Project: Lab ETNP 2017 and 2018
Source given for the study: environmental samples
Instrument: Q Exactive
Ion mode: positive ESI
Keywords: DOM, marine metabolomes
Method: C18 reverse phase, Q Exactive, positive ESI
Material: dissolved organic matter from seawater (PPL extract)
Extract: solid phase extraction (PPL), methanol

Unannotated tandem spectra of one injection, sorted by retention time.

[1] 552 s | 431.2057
BEGIN PEAKS
431.211 , 100
353.175 , 13
399.182 , 12
107.086 , 12
413.242 , 11
413.187 , 11
119.085 , 10
371.186 , 10
297.150 , 10
123.080 , 9
307.169 , 9
159.080 , 9
157.101 , 9
159.117 , 9
293.154 , 9
279.138 , 9
171.117 , 9
131.085 , 8
225.128 , 8
209.133 , 8
105.070 , 8
109.101 , 7
93.070 , 7
145.101 , 7
325.179 , 7
109.065 , 7
133.101 , 7
311.165 , 7
175.112 , 7
387.214 , 7
135.080 , 7
161.096 , 7
211.112 , 7
187.111 , 7
353.212 , 7
169.101 , 7
END PEAKS

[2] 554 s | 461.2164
BEGIN PEAKS
461.223 , 100
107.085 , 12
119.086 , 10
383.184 , 10
323.165 , 9
145.101 , 9
135.080 , 8
173.096 , 8
197.133 , 8
133.101 , 8
105.070 , 7
429.190 , 7
121.101 , 7
81.070 , 7
401.196 , 7
187.111 , 7
157.101 , 7
95.086 , 7
253.122 , 7
443.246 , 7
123.080 , 7
183.117 , 7
213.128 , 6
227.107 , 6
159.117 , 6
263.142 , 6
425.195 , 6
337.179 , 6
215.107 , 6
203.107 , 6
199.112 , 6
171.117 , 6
83.049 , 6
147.081 , 6
281.153 , 6
95.049 , 6
END PEAKS

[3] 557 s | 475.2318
BEGIN PEAKS
475.236 , 100
107.085 , 29
159.117 , 21
119.086 , 21
109.065 , 20
457.222 , 20
147.080 , 20
105.070 , 19
443.206 , 19
145.101 , 19
439.211 , 18
173.096 , 18
121.102 , 18
81.070 , 18
269.154 , 17
183.117 , 17
199.111 , 17
187.112 , 17
157.101 , 16
123.081 , 16
295.133 , 16
431.205 , 16
171.117 , 15
133.101 , 15
225.128 , 14
149.096 , 14
185.097 , 14
159.081 , 14
209.133 , 14
93.070 , 14
295.169 , 14
309.149 , 13
163.112 , 13
173.133 , 13
253.123 , 13
267.138 , 13
END PEAKS

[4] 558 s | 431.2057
BEGIN PEAKS
431.210 , 100
353.175 , 12
119.085 , 11
145.101 , 11
413.189 , 10
293.153 , 10
297.149 , 9
157.101 , 9
251.144 , 9
159.118 , 9
133.065 , 9
133.101 , 8
171.117 , 8
399.181 , 8
107.086 , 8
95.085 , 8
121.101 , 8
209.133 , 8
109.065 , 8
339.158 , 7
213.128 , 7
135.081 , 7
225.128 , 7
197.133 , 7
371.185 , 7
325.180 , 7
195.117 , 7
211.112 , 7
229.123 , 7
395.222 , 7
353.212 , 7
265.158 , 6
215.107 , 6
187.112 , 6
185.132 , 6
131.085 , 6
END PEAKS

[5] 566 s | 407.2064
BEGIN PEAKS
329.174 , 100
375.181 , 88
315.159 , 87
297.149 , 87
255.138 , 87
311.164 , 81
357.170 , 81
283.169 , 78
269.154 , 75
107.085 , 72
287.165 , 72
157.101 , 68
227.144 , 66
213.128 , 65
145.101 , 65
223.149 , 65
389.197 , 64
119.085 , 63
283.133 , 63
227.108 , 62
201.092 , 61
133.101 , 61
121.101 , 61
371.185 , 60
241.122 , 59
171.117 , 59
185.096 , 58
347.149 , 57
173.096 , 56
301.143 , 55
347.184 , 55
199.112 , 54
187.112 , 54
251.143 , 54
135.081 , 52
81.070 , 52
END PEAKS

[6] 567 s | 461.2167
BEGIN PEAKS
461.221 , 100
107.086 , 14
443.103 , 11
425.240 , 11
145.101 , 11
187.112 , 11
171.117 , 11
95.086 , 10
159.081 , 10
157.101 , 10
119.086 , 10
159.117 , 9
383.184 , 9
295.170 , 9
81.070 , 9
109.065 , 9
383.223 , 9
215.107 , 9
109.101 , 9
429.190 , 9
189.091 , 8
121.101 , 8
309.148 , 8
147.117 , 8
133.101 , 8
105.070 , 8
295.133 , 8
369.168 , 8
225.128 , 8
411.219 , 7
199.111 , 7
197.133 , 7
121.065 , 7
341.175 , 7
281.154 , 7
131.086 , 7
END PEAKS

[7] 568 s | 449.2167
BEGIN PEAKS
417.191 , 100
285.148 , 24
399.177 , 22
107.085 , 19
371.185 , 17
157.101 , 17
119.085 , 17
133.101 , 17
353.175 , 16
171.116 , 15
159.117 , 15
325.179 , 14
121.101 , 14
95.086 , 14
265.159 , 13
293.154 , 13
187.112 , 13
145.101 , 13
431.206 , 13
109.065 , 13
135.080 , 13
339.159 , 13
173.096 , 12
203.106 , 12
177.091 , 12
185.096 , 11
389.195 , 11
381.168 , 11
413.194 , 11
255.138 , 11
269.154 , 11
93.070 , 11
229.122 , 11
161.096 , 11
313.143 , 11
175.111 , 11
END PEAKS

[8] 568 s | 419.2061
BEGIN PEAKS
419.209 , 100
387.179 , 18
341.175 , 17
267.138 , 15
401.190 , 15
119.086 , 14
121.101 , 14
359.185 , 14
327.160 , 14
107.086 , 13
225.128 , 13
369.169 , 13
239.144 , 13
281.154 , 12
145.101 , 12
159.117 , 12
171.117 , 12
285.149 , 12
157.101 , 11
149.096 , 11
175.112 , 11
257.156 , 11
313.179 , 11
211.111 , 11
243.139 , 10
95.086 , 10
309.148 , 10
173.096 , 10
133.101 , 10
355.227 , 10
161.096 , 10
197.133 , 10
323.165 , 10
401.235 , 10
253.158 , 9
185.133 , 9
END PEAKS

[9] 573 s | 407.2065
BEGIN PEAKS
329.175 , 100
269.154 , 91
297.148 , 90
119.085 , 89
375.182 , 87
157.101 , 80
357.169 , 78
95.085 , 77
171.116 , 75
315.159 , 72
159.117 , 69
147.117 , 67
371.184 , 65
133.101 , 62
283.133 , 60
203.107 , 60
241.123 , 60
283.164 , 60
311.164 , 59
213.128 , 58
389.192 , 57
255.138 , 57
287.164 , 55
347.186 , 55
121.101 , 54
93.070 , 53
183.116 , 52
173.096 , 51
145.101 , 51
209.134 , 50
227.143 , 50
251.143 , 50
109.065 , 49
199.112 , 49
161.096 , 49
105.070 , 48
END PEAKS

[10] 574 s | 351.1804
BEGIN PEAKS
251.128 , 100
83.049 , 83
167.070 , 80
219.101 , 59
301.144 , 48
273.149 , 40
181.086 , 36
231.138 , 35
171.116 , 35
319.154 , 33
237.110 , 32
147.117 , 30
213.127 , 30
161.132 , 29
145.101 , 29
291.160 , 28
185.132 , 27
259.133 , 26
119.085 , 24
245.153 , 24
217.122 , 23
107.085 , 23
157.101 , 23
191.107 , 22
159.117 , 22
241.122 , 22
121.101 , 22
173.096 , 21
189.127 , 21
203.106 , 20
227.143 , 20
207.138 , 20
133.101 , 20
149.096 , 19
135.080 , 19
177.091 , 19
END PEAKS

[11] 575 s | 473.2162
BEGIN PEAKS
473.214 , 100
268.264 , 13
145.101 , 10
119.086 , 9
206.046 , 9
95.085 , 9
107.086 , 9
121.101 , 8
159.117 , 8
157.101 , 7
135.080 , 7
123.080 , 7
173.096 , 7
133.101 , 7
93.070 , 7
109.101 , 6
147.117 , 6
189.091 , 6
237.127 , 6
455.246 , 6
169.101 , 6
109.065 , 6
173.132 , 5
395.220 , 5
163.075 , 5
177.090 , 5
81.070 , 5
211.111 , 5
159.080 , 5
161.096 , 5
381.208 , 5
215.107 , 5
209.132 , 5
423.218 , 5
135.116 , 5
251.143 , 5
END PEAKS

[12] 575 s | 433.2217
BEGIN PEAKS
433.225 , 100
145.101 , 30
121.101 , 30
401.201 , 30
119.086 , 29
135.081 , 27
253.123 , 26
415.209 , 25
107.085 , 25
295.169 , 25
355.190 , 25
383.186 , 24
309.148 , 24
171.116 , 24
133.101 , 24
95.085 , 24
109.101 , 23
197.132 , 22
185.133 , 22
323.164 , 22
213.128 , 21
183.117 , 21
159.117 , 21
169.101 , 21
341.175 , 21
173.097 , 21
337.180 , 21
225.127 , 20
269.154 , 20
157.101 , 20
147.081 , 19
215.107 , 19
235.149 , 19
131.085 , 19
281.154 , 19
105.070 , 19
END PEAKS

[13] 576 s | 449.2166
BEGIN PEAKS
449.222 , 100
311.165 , 20
119.085 , 20
417.192 , 18
159.117 , 18
135.081 , 17
109.065 , 16
145.101 , 16
123.080 , 16
211.113 , 16
161.096 , 15
95.086 , 15
371.184 , 15
133.101 , 15
357.170 , 14
209.133 , 14
107.086 , 14
399.178 , 14
121.101 , 14
227.107 , 13
339.158 , 13
171.117 , 13
105.070 , 13
191.107 , 13
147.081 , 13
237.128 , 13
241.123 , 13
199.112 , 12
413.194 , 12
83.049 , 12
81.070 , 12
93.070 , 12
159.081 , 11
149.097 , 11
269.154 , 11
283.133 , 11
END PEAKS

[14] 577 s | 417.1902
BEGIN PEAKS
417.185 , 100
339.194 , 14
399.221 , 11
133.101 , 10
119.085 , 10
145.101 , 10
171.117 , 10
321.182 , 9
157.101 , 9
107.085 , 9
357.170 , 9
121.101 , 9
385.160 , 9
339.157 , 9
237.128 , 9
159.117 , 9
371.221 , 8
109.064 , 8
109.101 , 8
279.136 , 8
357.204 , 8
241.121 , 8
197.132 , 8
209.132 , 8
297.147 , 8
283.132 , 7
199.111 , 7
325.141 , 7
385.199 , 7
381.203 , 7
173.132 , 7
211.111 , 7
297.183 , 7
203.106 , 7
311.199 , 7
173.095 , 7
END PEAKS

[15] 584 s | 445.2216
BEGIN PEAKS
445.228 , 100
107.085 , 15
119.086 , 14
159.116 , 12
183.117 , 12
195.116 , 11
157.101 , 11
335.163 , 11
133.101 , 10
413.195 , 10
185.133 , 10
109.065 , 10
145.101 , 10
121.101 , 10
171.117 , 10
95.086 , 10
321.186 , 9
147.080 , 9
81.070 , 9
109.101 , 9
105.070 , 9
325.180 , 9
367.190 , 9
93.070 , 9
143.086 , 9
297.149 , 9
427.253 , 8
427.210 , 8
199.112 , 8
223.148 , 8
213.127 , 8
339.196 , 8
135.081 , 8
149.096 , 8
123.080 , 8
279.137 , 8
END PEAKS

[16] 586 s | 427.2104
BEGIN PEAKS
388.218 , 100
411.214 , 81
119.085 , 80
107.086 , 73
351.196 , 62
309.185 , 60
109.065 , 60
145.101 , 57
173.096 , 57
121.101 , 56
171.117 , 56
157.102 , 56
95.086 , 56
397.162 , 56
109.101 , 54
183.117 , 54
173.133 , 52
369.167 , 50
255.139 , 49
185.133 , 49
159.117 , 49
197.133 , 49
81.070 , 48
383.223 , 47
187.112 , 46
93.070 , 43
393.206 , 43
227.107 , 42
149.096 , 42
215.107 , 42
369.208 , 41
159.080 , 41
195.117 , 41
143.085 , 41
83.049 , 40
147.117 , 40
END PEAKS

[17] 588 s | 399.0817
BEGIN PEAKS
399.081 , 100
381.071 , 21
253.159 , 17
119.086 , 12
254.166 , 12
215.143 , 12
211.148 , 12
157.101 , 12
107.086 , 12
121.101 , 12
159.117 , 11
171.117 , 10
133.101 , 10
271.169 , 9
109.065 , 9
225.164 , 9
105.070 , 9
145.101 , 8
131.086 , 8
197.133 , 8
95.086 , 8
183.117 , 8
173.133 , 8
215.108 , 7
239.144 , 7
185.132 , 7
93.070 , 7
143.086 , 7
173.097 , 7
123.080 , 7
381.208 , 7
339.191 , 7
257.153 , 7
367.157 , 7
235.149 , 7
149.096 , 7
END PEAKS

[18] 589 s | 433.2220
BEGIN PEAKS
119.086 , 100
341.176 , 89
415.209 , 83
355.191 , 82
281.154 , 78
121.101 , 75
95.086 , 73
171.117 , 71
157.101 , 70
133.101 , 66
401.195 , 65
123.080 , 64
109.065 , 63
107.086 , 63
149.096 , 62
295.169 , 62
93.070 , 61
145.101 , 61
147.117 , 61
199.111 , 59
337.180 , 59
225.127 , 58
323.164 , 58
397.160 , 57
135.080 , 56
313.179 , 56
175.112 , 56
383.184 , 55
191.106 , 54
373.200 , 52
299.128 , 52
207.117 , 52
197.133 , 52
211.112 , 52
159.117 , 51
173.097 , 51
END PEAKS

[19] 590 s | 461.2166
BEGIN PEAKS
461.214 , 100
145.101 , 13
95.085 , 13
119.085 , 13
133.101 , 12
161.096 , 11
93.070 , 11
171.117 , 11
425.192 , 11
121.101 , 10
429.187 , 10
135.080 , 10
109.065 , 10
175.111 , 10
107.085 , 9
159.117 , 9
123.116 , 9
105.070 , 9
185.132 , 9
365.212 , 8
173.096 , 8
123.080 , 8
253.122 , 8
369.206 , 8
157.101 , 8
81.070 , 8
295.169 , 8
199.112 , 8
241.122 , 8
203.107 , 8
211.111 , 7
197.133 , 7
215.106 , 7
189.091 , 7
109.101 , 7
147.116 , 7
END PEAKS

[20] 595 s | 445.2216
BEGIN PEAKS
445.226 , 100
413.192 , 18
121.101 , 16
119.086 , 15
133.101 , 15
109.101 , 12
339.156 , 11
171.117 , 10
203.107 , 10
95.086 , 10
107.086 , 10
195.117 , 10
81.070 , 10
427.209 , 10
109.065 , 9
325.180 , 9
353.172 , 9
157.101 , 9
135.080 , 9
147.081 , 9
367.228 , 9
189.091 , 9
159.081 , 8
307.170 , 8
161.096 , 8
197.133 , 8
293.153 , 8
409.239 , 8
237.164 , 8
159.117 , 8
395.182 , 8
173.096 , 8
93.070 , 8
121.065 , 8
213.128 , 8
95.049 , 8
END PEAKS

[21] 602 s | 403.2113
BEGIN PEAKS
403.208 , 100
284.201 , 46
371.183 , 34
325.180 , 29
385.201 , 28
367.191 , 26
343.192 , 24
353.175 , 23
311.164 , 23
297.185 , 23
223.148 , 22
293.155 , 22
283.170 , 22
359.257 , 21
119.086 , 21
107.086 , 20
251.143 , 20
255.138 , 20
133.101 , 20
371.222 , 19
269.154 , 19
307.168 , 19
157.101 , 19
145.102 , 19
95.086 , 18
297.149 , 18
265.158 , 18
159.117 , 18
171.117 , 18
269.118 , 18
109.101 , 18
209.132 , 17
121.101 , 17
197.133 , 16
211.112 , 16
105.070 , 15
END PEAKS

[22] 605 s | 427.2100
BEGIN PEAKS
427.209 , 100
157.101 , 17
119.085 , 13
409.243 , 11
159.117 , 11
121.101 , 10
95.085 , 9
211.112 , 9
109.101 , 8
395.184 , 8
225.128 , 8
197.132 , 7
123.080 , 7
171.117 , 7
209.133 , 7
133.101 , 7
135.080 , 7
107.085 , 7
173.096 , 7
161.097 , 6
307.168 , 6
183.117 , 6
349.180 , 6
253.159 , 6
143.085 , 6
93.070 , 6
213.127 , 6
381.242 , 6
201.127 , 6
217.123 , 6
109.065 , 6
223.149 , 6
181.101 , 6
221.133 , 5
185.096 , 5
147.117 , 5
END PEAKS

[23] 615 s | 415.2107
BEGIN PEAKS
415.208 , 100
119.086 , 15
397.241 , 13
121.101 , 13
183.116 , 12
171.117 , 11
383.185 , 11
109.101 , 10
323.163 , 10
107.085 , 10
95.086 , 10
81.070 , 10
159.117 , 9
227.143 , 9
157.101 , 9
147.117 , 8
197.132 , 8
133.101 , 8
337.216 , 8
211.148 , 8
211.112 , 8
185.132 , 8
383.223 , 8
109.065 , 8
281.153 , 8
223.149 , 8
369.244 , 8
295.169 , 8
105.070 , 8
175.112 , 7
209.132 , 7
199.112 , 7
215.107 , 7
239.143 , 7
161.096 , 7
337.178 , 7
END PEAKS

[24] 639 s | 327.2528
BEGIN PEAKS
327.251 , 100
295.227 , 60
277.216 , 44
95.086 , 7
165.128 , 7
107.085 , 7
81.070 , 6
109.101 , 6
93.070 , 5
309.243 , 5
121.101 , 5
310.310 , 4
113.096 , 4
95.049 , 4
151.112 , 4
133.101 , 4
85.101 , 4
119.085 , 4
83.086 , 4
135.117 , 3
259.205 , 3
147.117 , 3
79.054 , 3
161.132 , 3
99.080 , 3
145.101 , 3
137.096 , 3
109.065 , 2
85.065 , 2
97.101 , 2
111.081 , 2
149.132 , 2
105.070 , 2
131.086 , 2
123.081 , 2
295.171 , 2
END PEAKS

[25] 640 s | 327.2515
BEGIN PEAKS
327.251 , 100
295.227 , 23
277.216 , 13
165.127 , 4
113.096 , 3
81.070 , 3
85.101 , 3
95.085 , 2
109.101 , 2
107.086 , 2
309.243 , 2
310.310 , 2
93.070 , 2
259.205 , 1
133.101 , 1
121.101 , 1
151.112 , 1
95.049 , 1
105.070 , 1
147.117 , 1
97.101 , 1
149.096 , 1
79.054 , 1
83.086 , 1
267.175 , 1
119.085 , 1
85.065 , 1
295.170 , 1
125.096 , 1
231.211 , 1
123.117 , 1
135.117 , 1
131.085 , 1
91.054 , 1
95.016 , 1
267.140 , 1
END PEAKS

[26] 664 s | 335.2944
BEGIN PEAKS
95.086 , 100
81.070 , 82
335.292 , 62
109.101 , 61
303.232 , 58
121.101 , 27
83.086 , 23
135.117 , 22
107.086 , 21
275.237 , 20
285.221 , 19
163.112 , 18
123.117 , 18
119.086 , 17
97.101 , 17
93.070 , 17
159.117 , 17
161.133 , 16
173.132 , 16
147.117 , 15
137.133 , 14
317.284 , 14
145.102 , 13
261.222 , 13
97.065 , 13
123.081 , 12
149.133 , 12
79.054 , 11
91.054 , 11
105.070 , 10
133.102 , 10
131.086 , 10
151.148 , 9
135.081 , 9
175.149 , 9
149.096 , 8
END PEAKS

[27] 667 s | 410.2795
BEGIN PEAKS
374.303 , 100
410.280 , 33
234.146 , 11
248.163 , 8
234.183 , 5
END PEAKS

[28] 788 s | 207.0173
BEGIN PEAKS
115.964 , 100
133.975 , 45
184.002 , 15
156.991 , 12
165.991 , 8
116.972 , 7
END PEAKS

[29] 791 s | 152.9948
BEGIN PEAKS
89.002 , 100
111.968 , 81
98.007 , 59
112.018 , 50
129.979 , 41
100.014 , 32
117.960 , 30
88.004 , 20
88.952 , 18
135.970 , 16
101.011 , 14
140.975 , 11
97.010 , 10
98.017 , 8
152.995 , 7
79.997 , 7
115.964 , 6
109.019 , 6
118.967 , 6
106.963 , 5
111.020 , 5
133.974 , 4
130.017 , 4
107.086 , 3
88.023 , 3
107.012 , 3
END PEAKS
